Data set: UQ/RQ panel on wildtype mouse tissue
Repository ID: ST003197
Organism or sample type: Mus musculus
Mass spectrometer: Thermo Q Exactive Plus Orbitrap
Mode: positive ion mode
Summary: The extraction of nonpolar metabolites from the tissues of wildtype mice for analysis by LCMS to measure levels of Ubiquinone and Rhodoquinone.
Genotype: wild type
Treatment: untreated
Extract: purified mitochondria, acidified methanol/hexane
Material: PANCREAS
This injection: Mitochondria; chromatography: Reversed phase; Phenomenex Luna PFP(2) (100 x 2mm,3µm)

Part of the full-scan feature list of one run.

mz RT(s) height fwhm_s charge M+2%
844.625 164 2.1e4 3 - -
859.519 165 7.9e4 16 - -
912.569 165 3.6e4 6 - -
861.516 165 2.7e4 2 - -
943.482 165 2.7e4 4 - -
858.518 165 7.9e4 1 - -
843.671 165 3.6e4 2 - -
623.501 165 2.4e4 9 - -
878.582 165 3.5e4 1 - -
864.539 165 3.0e4 4 - -
886.547 166 4.2e4 69 - -
749.521 166 2.3e4 4 - -
832.255 166 3.2e4 10 - -
858.523 167 7.5e4 4 - -
927.517 167 2.5e4 13 - -
774.619 167 3.7e4 8 - -
861.528 167 2.8e4 2 - -
850.544 167 2.1e4 3 - -
818.575 167 8.2e4 5 - -
820.574 167 4.5e4 5 - -
916.531 167 3.3e4 7 - -
903.564 167 3.3e4 1 - -
862.511 167 2.5e4 1 - -
839.626 168 7.1e4 2 - -
815.561 168 4.0e4 1 - -
704.553 168 3.2e4 31 1 -
901.563 168 2.3e4 45 - -
949.744 168 2.2e4 2 - -
878.575 168 3.3e4 4 - -
917.520 168 2.4e4 4 - -
758.799 168 5.6e4 27 - -
850.537 168 3.6e4 1 - -
928.765 168 3.0e4 2 - -
764.598 168 7.9e4 1 - -
876.558 168 7.6e4 130 - -
731.582 168 3.7e4 7 - -
866.656 168 3.6e4 5 - -
881.612 168 2.5e4 1 - -
825.570 168 2.3e4 2 - -
758.343 169 3.6e4 8 - -
897.706 169 2.8e4 2 - -
903.568 169 2.6e4 8 - -
600.502 169 2.5e4 5 - -
881.597 169 2.5e4 1 - -
832.244 169 2.5e4 2 - -
855.578 169 2.3e4 3 - -
878.583 170 4.0e4 3 - -
865.652 170 2.6e4 1 - -
709.512 170 2.4e4 3 - -
660.470 170 2.1e4 3 - -
890.583 170 4.3e4 3 - -
775.550 170 4.1e4 2 - -
631.509 170 5.0e4 1 - -
821.522 170 3.7e4 2 - -
779.562 170 3.7e4 3 - -
892.675 170 2.6e4 6 - -
800.538 171 5.9e4 8 - -
825.543 171 4.5e4 3 - -
872.545 171 3.3e4 5 - -
619.435 171 2.1e4 8 - -
850.547 171 5.5e4 8 - -
897.712 171 4.2e4 7 1 -
826.566 171 8.4e4 9 - -
854.586 171 5.4e4 6 - -
837.663 171 5.4e4 1 - -
865.669 171 4.5e4 4 - -
843.683 171 4.0e4 15 - -
726.540 171 3.4e4 1 - -
928.766 171 2.9e4 9 - -
944.495 171 2.3e4 1 - -
780.253 171 4.3e4 4 - -
894.695 171 2.4e4 8 - -
868.526 171 3.9e4 12 - -
874.543 171 5.7e4 13 - -
950.751 171 3.8e4 5 - -
721.566 171 2.7e4 13 - -
847.537 171 2.1e4 1 - -
815.545 172 6.8e4 11 - -
852.547 172 2.5e4 4 - -
608.489 172 4.7e4 7 - -
749.622 172 3.6e4 12 - -
820.544 172 6.5e4 4 - -
755.547 172 5.9e4 7 - -
722.497 172 3.2e4 3 - -
867.663 172 2.4e4 9 - -
881.593 172 2.2e4 3 - -
864.665 172 8.1e4 6 - -
892.686 172 2.6e4 2 - -
870.547 172 2.6e4 9 - -
631.497 172 8.2e4 6 - -
924.731 172 6.9e4 8 - -
866.680 172 4.9e4 11 - -
740.524 172 4.9e4 1 - -
865.645 172 3.1e4 1 - -
759.270 172 2.6e4 7 - -
884.749 172 2.5e4 10 - -
949.746 172 6.4e4 8 - -
854.586 172 4.9e4 5 - -
731.585 172 4.3e4 5 - -
704.557 172 3.6e4 5 - -
